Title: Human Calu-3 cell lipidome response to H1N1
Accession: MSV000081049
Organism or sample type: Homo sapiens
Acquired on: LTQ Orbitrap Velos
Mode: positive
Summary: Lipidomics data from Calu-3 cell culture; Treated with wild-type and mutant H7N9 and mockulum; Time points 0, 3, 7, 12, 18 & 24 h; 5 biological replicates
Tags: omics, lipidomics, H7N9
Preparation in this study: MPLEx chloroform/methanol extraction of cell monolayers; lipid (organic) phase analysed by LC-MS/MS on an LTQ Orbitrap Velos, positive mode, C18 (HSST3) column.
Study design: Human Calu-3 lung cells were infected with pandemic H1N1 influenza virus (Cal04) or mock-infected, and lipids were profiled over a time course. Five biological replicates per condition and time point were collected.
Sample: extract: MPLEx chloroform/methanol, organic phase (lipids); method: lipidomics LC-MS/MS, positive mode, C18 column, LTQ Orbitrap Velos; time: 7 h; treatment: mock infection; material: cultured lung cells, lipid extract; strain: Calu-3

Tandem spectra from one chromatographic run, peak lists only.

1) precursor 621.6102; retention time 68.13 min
127.1305:17, 141.1129:40, 155.1531:33, 169.1042:26, 183.2178:40, 197.1292:42, 211.1789:33, 225.2542:46, 239.2756:53, 253.2682:32, 263.2848:12, 281.2484:30, 291.3323:14, 297.3118:71, 309.2463:100, 347.4024:53, 381.4299:14, 603.5084:23

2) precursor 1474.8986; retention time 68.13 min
599.4782:60, 603.6672:16, 775.5022:18, 871.5570:28, 873.4196:97, 874.3752:70, 875.4221:63, 876.6987:100, 879.7543:28, 881.9474:45, 1217.0040:20, 1227.8275:23, 1304.8430:16, 1309.0690:15, 1387.0206:27, 1399.0972:28, 1414.1700:24, 1456.5278:34

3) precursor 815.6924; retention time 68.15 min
184.0092:22, 280.9316:17, 339.2159:17, 363.0301:16, 504.2939:28, 517.0239:28, 524.7174:29, 533.4301:20, 585.6772:48, 633.5769:37, 691.6556:52, 692.5251:52, 759.8672:22, 781.6609:33, 782.6075:17, 783.7441:30, 797.7941:100, 798.4553:20

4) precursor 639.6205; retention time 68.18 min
289.2378:9, 329.3465:20, 383.4365:11, 412.2787:23, 415.4641:10, 479.7629:8, 525.5197:6, 582.2833:13, 583.4152:26, 592.4680:16, 593.3661:17, 595.2480:27, 611.5847:21, 615.1295:12, 621.6705:100, 622.3762:26, 623.4407:18, 630.3997:27

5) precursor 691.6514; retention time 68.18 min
95.0844:50, 97.1000:100, 107.0840:7, 109.0999:38, 111.1155:58, 121.0997:26, 123.1152:25, 125.1309:14, 135.1150:28, 137.1305:12, 149.1303:15, 151.1460:8, 163.1454:7, 184.0717:11, 247.2384:23, 265.2490:46, 339.2847:55, 691.6475:53

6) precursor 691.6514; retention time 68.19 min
184.1029:2, 265.2366:2, 277.2711:1, 283.2993:3, 325.1859:1, 339.3738:29, 391.4228:1, 405.3707:1, 421.4603:1, 423.4062:2, 566.4824:2, 599.6682:4, 617.5388:2, 655.7839:2, 673.7374:100, 674.7789:5

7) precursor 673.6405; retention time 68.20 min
93.0689:3, 95.0845:31, 97.1001:100, 107.0845:4, 109.0999:20, 111.1156:53, 121.0998:11, 123.1154:12, 125.1310:13, 135.1152:11, 137.1307:6, 149.1306:6, 151.1460:4, 247.2383:5, 265.2490:7, 323.2902:5, 391.3865:3, 673.6397:10

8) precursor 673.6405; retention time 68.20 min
151.1022:3, 165.1294:3, 205.2168:4, 219.2100:4, 233.2005:5, 247.2010:5, 261.3022:4, 265.1744:3, 275.2078:5, 289.2914:4, 303.2566:3, 307.2940:3, 321.3622:3, 323.3359:3, 373.3613:56, 391.3828:100, 417.4832:7, 655.7876:11

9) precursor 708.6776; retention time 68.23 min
184.1286:9, 311.3019:9, 340.3516:15, 426.4620:15, 448.4751:7, 453.4227:8, 457.4483:6, 563.6313:21, 582.3630:13, 585.6438:11, 648.2881:22, 649.4922:13, 650.7891:8, 663.5764:14, 664.5179:8, 667.4008:7, 690.7284:100, 691.5054:53

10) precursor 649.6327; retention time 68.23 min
95.0844:32, 96.0878:11, 97.1000:100, 98.1033:39, 109.0997:18, 110.1032:10, 111.1154:53, 112.1185:17, 121.0991:6, 123.1153:12, 124.1185:5, 125.1304:13, 135.1152:4, 137.1306:7, 149.1303:5, 239.2331:4, 298.2770:5, 649.6308:34

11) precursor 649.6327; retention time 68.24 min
165.1758:5, 192.1292:4, 193.1909:4, 197.2313:4, 205.2466:5, 298.3037:5, 309.3479:4, 374.3943:66, 375.3919:40, 391.4211:41, 392.4620:100, 393.3892:71, 421.4192:5, 589.4627:6, 593.5042:7, 607.2398:4, 631.5796:36, 632.4955:6

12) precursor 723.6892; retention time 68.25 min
266.3298:5, 325.3245:5, 339.3045:5, 361.2991:32, 364.2184:100, 476.4706:5, 517.5197:5, 553.3291:5, 577.3890:8, 597.5057:5, 625.6620:6, 664.6666:9, 666.7096:7, 681.4772:44, 705.5171:13, 706.5442:62, 707.4966:33, 708.4629:10

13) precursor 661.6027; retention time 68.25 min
95.0844:12, 97.0998:10, 107.0845:2, 109.0997:11, 111.1151:4, 121.0993:5, 123.1149:5, 135.1150:5, 143.0522:2, 198.8185:2, 264.2661:5, 371.4329:2, 420.7962:2, 490.4865:2, 518.0599:2, 524.2267:2, 573.6930:2, 661.6011:100

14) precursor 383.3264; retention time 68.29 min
127.1687:3, 137.1764:4, 157.1319:5, 173.1750:9, 183.1730:7, 210.9138:4, 239.2248:4, 247.2508:14, 271.2140:6, 272.2540:5, 285.2143:15, 301.3204:4, 303.1854:4, 317.3545:7, 327.0768:51, 328.0851:7, 341.3504:5, 365.3147:100

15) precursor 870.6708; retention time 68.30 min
184.0291:21, 462.3709:9, 463.2194:9, 488.3186:21, 492.4743:15, 530.2758:10, 545.4690:10, 601.4431:9, 614.7571:13, 616.6362:9, 643.4542:11, 724.6333:17, 740.7915:9, 746.7235:100, 791.9684:8, 837.4535:8, 851.9547:26, 854.1575:9

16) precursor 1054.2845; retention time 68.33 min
248.9742:14, 281.0849:69, 341.0827:36, 355.0574:100, 388.1479:13, 390.0959:21, 429.1768:46, 442.3745:11, 448.1362:16, 503.2141:60, 605.6027:19, 758.6506:14, 769.7059:16, 782.6846:13, 966.0376:13, 1010.5272:21, 1036.0951:70, 1036.9933:35

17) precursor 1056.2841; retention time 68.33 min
281.1255:23, 355.0716:50, 356.2733:16, 357.1208:40, 389.1846:18, 390.0713:21, 505.2396:21, 604.2681:18, 853.7708:16, 894.6915:16, 915.8022:24, 953.5327:16, 996.7224:37, 1016.5345:15, 1020.6105:15, 1038.1713:100, 1039.1804:78, 1039.7852:16

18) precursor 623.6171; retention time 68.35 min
184.1239:7, 254.2189:10, 255.2196:9, 367.3354:7, 433.4540:6, 437.1410:6, 511.4058:7, 535.6585:8, 563.5828:9, 564.5857:25, 565.7881:14, 567.3696:17, 584.6127:9, 605.6801:53, 606.6359:33, 607.3586:20, 617.4656:6, 623.6224:100

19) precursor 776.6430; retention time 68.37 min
184.1203:100, 361.1914:14, 387.0025:8, 443.0383:14, 449.3526:15, 464.7878:9, 482.3590:10, 488.5546:19, 602.5767:11, 665.7001:30, 716.9778:9, 719.1586:25, 728.6447:11, 738.6268:9, 752.6873:17, 761.2217:26, 762.2137:13, 764.2222:23

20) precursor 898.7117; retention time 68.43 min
184.0258:100, 464.5245:13, 490.3512:12, 492.4897:18, 520.5259:32, 569.5813:30, 570.5902:23, 574.5375:14, 593.7813:10, 618.7150:10, 644.9604:25, 648.6257:11, 669.7391:11, 672.5610:11, 713.6852:14, 839.6792:66, 879.9990:31, 880.8683:38

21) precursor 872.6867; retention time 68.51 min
184.0688:84, 490.4361:30, 589.7444:47, 592.6255:67, 594.6445:31, 615.7363:56, 616.7269:51, 630.5458:29, 633.4789:26, 787.7659:27, 812.4537:47, 813.8020:100, 816.6873:35, 830.2183:37, 842.0233:27, 844.1361:25, 854.0103:84, 855.3804:68

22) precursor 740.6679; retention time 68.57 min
307.2113:6, 322.2686:4, 341.4227:6, 467.5505:45, 468.2971:9, 475.7157:5, 495.5533:56, 523.4310:38, 551.5630:24, 595.7922:5, 623.6338:7, 681.5845:53, 684.5978:6, 697.5645:7, 722.0262:42, 722.7739:35, 723.4905:19, 740.6658:100

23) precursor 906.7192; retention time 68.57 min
184.0026:100, 184.9754:7, 283.3210:3, 576.5384:3, 592.5950:5, 593.6083:2, 595.5999:3, 620.5663:4, 674.7847:2, 723.7742:14, 765.8110:5, 845.9515:3, 846.6865:19, 847.7111:42, 863.8381:4, 887.8224:5, 888.9282:6, 889.8385:4

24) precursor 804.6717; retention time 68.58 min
184.0228:100, 185.1121:10, 428.4530:4, 474.8529:9, 519.3883:20, 536.5637:4, 552.1659:15, 553.4315:12, 561.5156:5, 576.7589:10, 591.2788:17, 592.4168:8, 593.7004:13, 621.5811:25, 652.1841:11, 676.9532:23, 781.7535:7, 800.4880:14

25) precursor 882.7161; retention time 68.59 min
183.9861:100, 185.0168:7, 186.1187:4, 592.6391:4, 625.5078:3, 699.7693:7, 740.7076:4, 741.8792:7, 744.7330:4, 759.9363:4, 822.6786:25, 823.7351:35, 824.8850:4, 839.7970:13, 856.6802:6, 863.9694:9, 864.7391:8, 865.9399:7

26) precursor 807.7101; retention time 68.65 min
109.0996:1, 124.9981:2, 135.0767:1, 146.9798:23, 164.0048:2, 184.0707:100, 185.0742:7, 186.0749:6, 278.7746:1, 303.3447:1, 310.7042:1, 343.3705:1, 350.9663:1, 595.3461:1, 603.5266:9, 625.5082:17, 749.4896:4, 765.5725:1

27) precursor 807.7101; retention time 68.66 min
495.4912:13, 498.4393:14, 523.6840:13, 557.3948:7, 580.8137:9, 583.5099:11, 608.1942:10, 625.3486:10, 628.9615:13, 653.6270:8, 657.2991:10, 684.7106:13, 749.5593:100, 750.6270:20, 765.9618:9, 778.0774:10, 789.9449:8, 790.7717:27

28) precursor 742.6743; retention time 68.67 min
95.0844:13, 109.0999:7, 123.1153:5, 146.9799:15, 155.1409:4, 184.0708:100, 440.3755:6, 441.3790:5, 467.4029:9, 468.4063:24, 469.4090:22, 497.4400:6, 525.4702:5, 537.5161:11, 552.5005:7, 553.5017:14, 683.4883:13, 723.6390:7

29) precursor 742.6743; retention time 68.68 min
184.0195:14, 440.3844:14, 441.3729:19, 467.5076:18, 468.5007:79, 469.4757:74, 496.4967:19, 497.5885:26, 524.5096:19, 525.5909:15, 552.5674:42, 553.5747:78, 581.6276:19, 601.5754:23, 683.5469:100, 684.5619:35, 724.7227:19, 725.7742:15

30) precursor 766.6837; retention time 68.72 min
95.0844:31, 97.1000:10, 109.0999:18, 121.0996:8, 123.1154:10, 135.1150:8, 137.1308:9, 155.1410:15, 239.2337:12, 265.2491:15, 465.3875:10, 467.4029:100, 493.4187:98, 495.4338:33, 521.4487:22, 549.4803:24, 577.5108:77, 605.5429:8

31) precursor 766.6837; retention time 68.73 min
439.4590:3, 465.4874:10, 467.5028:100, 493.5101:75, 494.2182:3, 495.5233:41, 521.5316:21, 523.5807:9, 549.5455:28, 551.6598:1, 577.6096:96, 605.6692:10, 749.7609:18

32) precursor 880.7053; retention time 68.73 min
184.0114:100, 184.9541:2, 535.5739:3, 594.6302:4, 614.6222:1, 675.7609:2, 697.7223:4, 739.8000:6, 757.8578:1, 819.6947:2, 820.7251:37, 821.7198:56, 822.7496:1, 837.7655:10, 845.9359:1, 862.9275:1, 863.9519:1

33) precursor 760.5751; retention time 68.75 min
183.9802:100, 496.4436:2, 503.4583:2, 504.2957:2, 517.5667:2, 522.4646:1, 531.5577:2, 532.5878:1, 559.6819:1, 619.5548:1, 741.8525:1, 742.7731:4

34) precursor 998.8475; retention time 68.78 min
95.0842:9, 184.0707:78, 265.2493:12, 292.7483:8, 299.1064:10, 313.2698:100, 388.0323:9, 390.0255:11, 427.2468:8, 458.5344:8, 537.5168:17, 577.0065:8, 586.7263:9, 589.5301:8, 746.4941:12, 752.7687:11, 919.2166:8, 980.9860:8

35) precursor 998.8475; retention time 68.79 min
313.3072:26, 427.3340:15, 537.5988:100, 555.5945:32, 563.6428:13, 591.4702:5, 739.7142:8, 742.8846:4, 852.5205:4, 901.8273:3, 920.1792:4, 938.3094:4, 939.1975:8, 939.9607:7, 963.8389:8, 979.9700:12, 980.9814:19, 981.8949:6

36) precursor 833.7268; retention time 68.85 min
104.1060:1, 124.9984:3, 133.0845:1, 146.9801:2, 184.0707:100, 185.0742:30, 186.0750:27, 187.0784:5, 207.9960:2, 651.5166:1, 747.4799:7

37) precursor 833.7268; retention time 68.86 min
183.9559:65, 185.1229:23, 186.0438:22, 474.3754:35, 551.7392:16, 581.3396:13, 591.6121:17, 635.5015:18, 649.7424:23, 693.7762:37, 708.5182:15, 747.6039:100, 748.5577:15, 774.7860:21, 775.6807:74, 776.6995:19, 816.8942:48, 817.8002:54

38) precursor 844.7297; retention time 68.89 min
95.0845:5, 97.1001:2, 109.0999:4, 121.0997:3, 123.1154:2, 124.9984:3, 135.1152:3, 137.1307:1, 149.1305:2, 184.0709:100, 185.0744:5, 237.2183:3, 263.2335:3, 545.4493:4, 547.4646:15, 573.4805:14, 599.4945:2, 601.5112:3

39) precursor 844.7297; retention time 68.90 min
397.3797:35, 402.4822:24, 573.6112:33, 588.7515:25, 593.3142:100, 602.4753:28, 609.4032:31, 616.6528:23, 633.6151:64, 647.3120:47, 661.5967:39, 698.7130:30, 720.6982:95, 785.7910:80, 789.6370:62, 793.3707:37, 815.5873:36, 828.0482:35

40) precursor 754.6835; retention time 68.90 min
95.0845:38, 97.1001:13, 109.1000:34, 111.1156:10, 123.1154:20, 137.1308:11, 183.1719:5, 211.2027:14, 225.2182:5, 239.2340:9, 467.4031:15, 481.4190:79, 495.4342:67, 509.4500:100, 523.4650:36, 537.4802:32, 551.4970:4, 565.5120:9

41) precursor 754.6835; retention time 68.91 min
392.3246:3, 453.3181:3, 467.4533:15, 481.4381:67, 495.4589:65, 496.3053:1, 509.4539:100, 510.5594:1, 523.4971:40, 537.4999:35, 551.4894:5, 565.5247:10, 613.5284:3, 695.5472:4, 696.5912:2, 735.8948:2, 736.7601:7, 737.6265:2

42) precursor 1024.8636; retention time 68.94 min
313.3085:15, 339.2867:19, 427.3273:17, 504.5352:8, 563.5602:100, 581.6110:40, 587.4851:6, 765.7113:6, 878.7318:7, 962.1013:9, 964.0341:8, 964.7820:11, 965.8401:29, 979.7839:7, 989.9771:17, 1006.1061:16, 1006.9613:29, 1007.8274:10

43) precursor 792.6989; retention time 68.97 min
184.0825:33, 197.0686:9, 340.1727:7, 413.2016:12, 517.7628:9, 519.4000:13, 535.7497:7, 540.8717:11, 646.6395:9, 647.9288:8, 668.6036:9, 669.6202:7, 694.6874:17, 733.6261:100, 749.4795:8, 761.5267:12, 762.6963:9, 774.8981:24

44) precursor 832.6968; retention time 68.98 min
183.9644:100, 184.9805:23, 186.0799:7, 533.4884:1, 593.5945:1, 648.9592:1, 649.7463:1, 691.8146:1, 705.6443:3, 706.5463:8, 773.8328:2, 789.1670:1, 814.6221:3, 815.6633:3

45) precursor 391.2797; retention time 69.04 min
113.1127:41, 148.9546:77, 163.1762:2, 167.0394:23, 195.2213:3, 223.1364:2, 261.1051:34, 266.9994:2, 279.1374:100, 280.3401:4, 293.0896:2, 305.1696:5, 331.1705:11, 341.2638:2, 344.2095:2, 345.4241:4, 373.3106:18, 374.3189:3

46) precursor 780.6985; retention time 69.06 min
183.9559:10, 190.1649:11, 460.3496:10, 495.4477:18, 507.5501:23, 577.6132:16, 597.5277:19, 656.6353:51, 658.4103:10, 682.6018:12, 697.2068:23, 720.4281:31, 721.5923:100, 722.6055:12, 749.8960:21, 759.2126:14, 762.4268:31, 763.1008:13

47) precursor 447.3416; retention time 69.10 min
85.1023:13, 100.1004:1, 141.0510:70, 149.0312:6, 166.9776:2, 289.1555:100, 307.1942:34, 321.3548:2, 331.2044:1, 333.3910:2, 388.2461:3, 389.0909:3, 398.3325:2, 405.1230:1, 418.3253:2, 429.3882:12, 430.5124:5, 431.1782:3

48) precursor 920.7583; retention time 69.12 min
337.2783:3, 573.5104:8, 597.5503:3, 599.5541:50, 601.5461:34, 621.5016:14, 623.5352:21, 625.6635:9, 647.6555:6, 649.5634:4, 737.6630:20, 860.6299:4, 861.6711:100, 862.7780:3, 885.8375:6, 902.8595:6, 903.8129:84, 904.5637:3

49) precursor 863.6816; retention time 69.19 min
197.0029:100, 577.4706:12, 603.4805:11, 611.5966:18, 653.7015:15, 657.4567:10, 665.5944:11, 667.6836:46, 671.6202:13, 679.7620:20, 713.6445:17, 739.6993:20, 753.7312:17, 781.6854:23, 807.7056:16, 831.8024:51, 832.7346:18, 845.7241:21

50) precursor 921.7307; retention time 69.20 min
575.6062:10, 576.5881:21, 577.6445:18, 599.5699:11, 600.5267:19, 601.6290:32, 602.6263:22, 603.6010:25, 622.6234:7, 623.5901:17, 625.7058:11, 739.7334:16, 862.5974:15, 863.7566:45, 865.0304:8, 887.9165:16, 904.8480:19, 905.8926:100

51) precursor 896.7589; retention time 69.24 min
93.0688:7, 95.0845:22, 107.0843:7, 109.0999:16, 121.0997:11, 123.1154:11, 133.0996:7, 135.1151:10, 149.1306:7, 161.1303:6, 163.1461:6, 184.0709:41, 245.2233:6, 263.2334:19, 337.2696:6, 597.4796:11, 599.4951:100, 601.5111:13

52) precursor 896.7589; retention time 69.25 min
550.4399:3, 551.5333:3, 573.5427:1, 597.5620:14, 599.5466:46, 600.7233:1, 601.5787:6, 625.6971:1, 837.7100:1, 861.7898:5, 879.8164:100, 880.8572:1

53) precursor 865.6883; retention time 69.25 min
95.0844:4, 109.0998:4, 121.0998:2, 123.1154:3, 135.1154:2, 147.1144:1, 149.1306:3, 163.1460:2, 177.1614:2, 184.0707:3, 197.0780:80, 198.0814:31, 199.0828:6, 203.1768:2, 682.6420:2, 833.6513:2, 834.6663:4, 865.6860:100

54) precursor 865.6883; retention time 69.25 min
197.0409:58, 198.0409:37, 613.7136:11, 617.5560:9, 659.6195:11, 667.8063:11, 669.6580:43, 680.6388:9, 715.0292:13, 783.7091:37, 806.7292:100, 809.8363:14, 822.8715:17, 823.8964:19, 833.7097:43, 834.6975:27, 837.1636:9, 847.6787:23

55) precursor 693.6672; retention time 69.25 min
95.0844:30, 97.1000:49, 109.0999:22, 111.1154:28, 123.1153:13, 124.9983:2, 125.1310:7, 137.1306:6, 184.0707:100, 185.0740:15, 204.0407:2, 221.2219:2, 239.2333:20, 257.2445:7, 313.2695:40, 535.3691:2, 564.9899:2, 693.6614:9

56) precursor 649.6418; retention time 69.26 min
95.0845:51, 97.1001:35, 99.1157:25, 109.0999:38, 111.1155:16, 113.1312:16, 123.1153:23, 125.1312:9, 127.1465:12, 137.1307:13, 141.1622:9, 151.1464:5, 155.1767:5, 221.2228:5, 239.2337:41, 257.2443:15, 297.2748:30, 649.6385:100

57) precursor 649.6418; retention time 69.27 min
127.0701:16, 141.1488:21, 155.1795:35, 169.1437:41, 183.1952:33, 211.2099:14, 225.1697:30, 239.2430:61, 253.2292:54, 281.2482:25, 297.2907:50, 309.3025:12, 336.8537:7, 339.4029:7, 375.4434:87, 393.4632:100, 631.1620:22, 631.9202:19

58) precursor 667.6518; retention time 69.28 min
203.0514:9, 312.2682:24, 313.3135:5, 381.3983:6, 449.4726:10, 489.5333:6, 503.5543:5, 517.6008:9, 529.5577:5, 531.5229:6, 543.5382:8, 557.5812:7, 571.6298:11, 585.6586:18, 611.6619:8, 649.7335:32, 650.6973:9, 667.6538:100

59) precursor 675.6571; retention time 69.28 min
95.0844:32, 97.1000:100, 99.1159:4, 109.0999:24, 111.1155:51, 121.0997:7, 123.1153:16, 125.1308:15, 135.1149:8, 137.1306:8, 149.1303:3, 151.1461:5, 239.2333:8, 247.2381:3, 265.2497:5, 297.2754:5, 419.4178:3, 675.6474:26

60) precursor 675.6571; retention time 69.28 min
233.2442:3, 239.2376:3, 253.1528:3, 289.2701:5, 297.2791:5, 303.3245:4, 317.3195:3, 323.3193:3, 337.3439:3, 373.3353:3, 375.4056:6, 391.3892:7, 401.4119:50, 419.4021:100, 592.7337:4, 656.8356:3, 657.6562:13, 658.5813:4

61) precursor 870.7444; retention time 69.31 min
184.1042:16, 492.5884:17, 520.4894:10, 549.4545:30, 562.2686:13, 571.6409:18, 573.6362:35, 575.6323:60, 597.9474:21, 599.5953:16, 614.4489:16, 641.3690:16, 663.9443:10, 756.4342:12, 835.8556:14, 836.5232:15, 852.5880:10, 853.9026:100

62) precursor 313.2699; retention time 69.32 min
91.0531:1, 95.0844:20, 97.1001:6, 101.0586:1, 103.0741:3, 109.0998:13, 111.1155:2, 117.0894:2, 121.0996:1, 123.1153:7, 135.1150:1, 137.1306:3, 149.0211:1, 151.1459:1, 165.1617:1, 239.2334:5, 257.2440:16, 313.2693:100

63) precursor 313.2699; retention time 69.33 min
95.0944:18, 103.0958:5, 109.1443:21, 111.1451:6, 117.0450:3, 125.1309:4, 137.1777:7, 151.1236:4, 165.1667:4, 173.2187:4, 203.2112:2, 205.1284:2, 221.1965:15, 239.1712:68, 253.2256:3, 257.2501:100, 258.2473:2, 313.2718:38

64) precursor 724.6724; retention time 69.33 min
91.0528:13, 93.0688:8, 95.0844:15, 105.0685:12, 107.0844:11, 109.0997:9, 119.0842:13, 121.0995:15, 129.0531:12, 133.0992:15, 171.1155:9, 197.0777:8, 203.1761:23, 266.2807:23, 269.2221:13, 361.2687:100, 364.2574:39, 706.7273:12

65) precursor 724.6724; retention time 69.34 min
361.3458:33, 364.2360:100, 425.5093:5, 451.5230:5, 453.5251:4, 563.7570:4, 600.5162:3, 627.6094:4, 664.5331:3, 665.8542:4, 666.5929:14, 667.7979:3, 681.5735:13, 689.6608:5, 705.8104:6, 706.6753:56, 707.5692:19, 708.5771:7

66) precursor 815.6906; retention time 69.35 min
183.9498:8, 511.8300:12, 527.4026:11, 533.3431:13, 535.4191:10, 541.3561:16, 561.7134:9, 573.4304:23, 587.5302:32, 599.6321:9, 650.7985:8, 691.6691:30, 738.1495:8, 753.8580:9, 756.1210:12, 780.0500:10, 797.8871:28, 799.7155:100

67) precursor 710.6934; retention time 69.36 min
311.2986:9, 437.3578:6, 511.0311:5, 565.6904:6, 614.0523:4, 648.6750:5, 650.5951:10, 652.6580:10, 665.3159:7, 674.7295:8, 675.6929:52, 676.3982:5, 678.6528:4, 681.5558:4, 691.7426:7, 692.8271:53, 693.7996:100, 694.8109:9

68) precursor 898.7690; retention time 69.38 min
184.0347:10, 489.3735:7, 551.5630:20, 571.5065:13, 579.6501:5, 598.6659:8, 599.5187:13, 600.5388:8, 601.5923:13, 602.5823:10, 603.4676:6, 617.6215:5, 643.5980:8, 645.4745:8, 671.6986:10, 839.7660:5, 880.9594:10, 881.8009:100

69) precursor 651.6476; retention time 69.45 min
155.1473:12, 169.1390:21, 183.1745:30, 239.1284:25, 240.2693:25, 311.3700:28, 339.3992:17, 341.3510:24, 395.4800:23, 479.5112:12, 531.7684:19, 591.6080:13, 592.8333:12, 594.4076:23, 595.4741:23, 633.6606:100, 634.6224:47, 635.3470:57

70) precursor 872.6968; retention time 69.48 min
184.0204:100, 462.3702:10, 464.4618:7, 490.4866:8, 492.4851:5, 550.5328:6, 551.5751:7, 572.7883:4, 573.8295:6, 574.5019:5, 601.7172:7, 608.7212:5, 615.5917:4, 616.6481:4, 813.6721:13, 837.8760:6, 854.6617:10, 855.9462:43

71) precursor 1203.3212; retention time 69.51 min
355.1241:100, 429.1743:92, 503.4608:52, 504.2349:48, 574.6096:50, 648.0269:44, 785.8025:44, 1004.4023:54, 1009.9183:49, 1020.4225:100, 1088.0450:52, 1117.5618:54, 1146.2397:51, 1156.1608:81, 1171.8293:42, 1186.3645:66, 1188.4537:35, 1196.2338:96

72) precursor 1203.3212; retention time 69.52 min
281.0543:37, 328.0415:29, 342.1646:44, 415.2549:32, 429.1100:30, 574.6890:42, 730.1002:30, 935.3719:71, 985.7406:44, 1076.7332:34, 1116.1389:32, 1143.8876:36, 1158.8147:33, 1163.8817:31, 1185.1105:100, 1186.0353:99, 1187.7440:37, 1188.8937:29

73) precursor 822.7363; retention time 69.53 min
95.0845:9, 97.1002:4, 109.1000:8, 121.0999:5, 135.1151:5, 184.0710:100, 265.2493:4, 521.4498:8, 522.4530:25, 523.4559:25, 548.4683:5, 549.4771:8, 550.4833:15, 551.4872:15, 576.4990:8, 577.5037:13, 604.5293:4, 605.5345:9

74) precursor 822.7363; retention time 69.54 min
184.0889:10, 521.4707:36, 522.5012:99, 523.4894:100, 548.5043:15, 549.5291:33, 550.5464:64, 551.5377:83, 575.5222:9, 576.5800:39, 577.5703:49, 578.5963:6, 579.5795:8, 604.5837:30, 605.5983:41, 763.5831:15, 805.1804:10, 805.8138:62
